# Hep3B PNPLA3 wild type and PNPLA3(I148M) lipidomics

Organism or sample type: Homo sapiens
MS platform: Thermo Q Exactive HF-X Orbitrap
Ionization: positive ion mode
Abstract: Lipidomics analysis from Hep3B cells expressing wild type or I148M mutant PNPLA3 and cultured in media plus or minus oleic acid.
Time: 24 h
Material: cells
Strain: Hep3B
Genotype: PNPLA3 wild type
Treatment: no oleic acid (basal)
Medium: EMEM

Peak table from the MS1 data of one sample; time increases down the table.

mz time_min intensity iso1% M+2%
313.1429 19.82 8.8e5 - -
1230.1663 19.82 7.8e5 - -
1396.0079 19.82 5.3e5 - -
629.5014 19.82 4.8e5 - -
546.2841 19.84 5.6e5 - -
759.6722 19.85 1.7e6 - -
271.1513 19.85 6.6e5 - -
838.7836 19.85 5.8e5 - -
313.2734 19.85 5.5e5 - -
482.4046 19.87 1.6e6 - -
1005.8559 19.87 7.2e5 - -
893.6989 19.88 3.7e6 56 -
787.6775 19.88 2.8e6 36 -
889.7261 19.88 1.3e6 78 -
639.5812 19.88 8.7e5 - -
217.1044 19.88 8.6e5 - -
672.5255 19.88 8.6e5 - -
708.6096 19.88 7.9e5 - -
227.0700 19.88 7.1e5 - -
1028.9147 19.88 6.8e5 - -
1435.0336 19.88 6.2e5 - -
709.6878 19.88 4.9e5 - -
339.2886 19.88 4.7e5 - -
746.6581 19.90 3.3e6 - -
313.3210 19.90 1.7e6 - -
960.8004 19.91 7.2e5 - -
615.4870 19.91 7.1e5 - -
972.8006 19.93 5.9e6 84 -
928.7943 19.93 2.8e6 77 40
953.7554 19.93 2.5e6 64 -
1450.0561 19.93 2.2e6 68 -
599.5027 19.93 1.9e6 - -
1728.5064 19.93 1.6e6 - -
1406.0102 19.93 1.5e6 - -
855.7434 19.93 1.3e6 61 -
1427.9908 19.93 8.2e5 - -
571.4603 19.93 7.7e5 - -
468.3892 19.93 7.2e5 - -
279.0931 19.93 5.1e5 - -
285.2423 19.93 4.8e5 - -
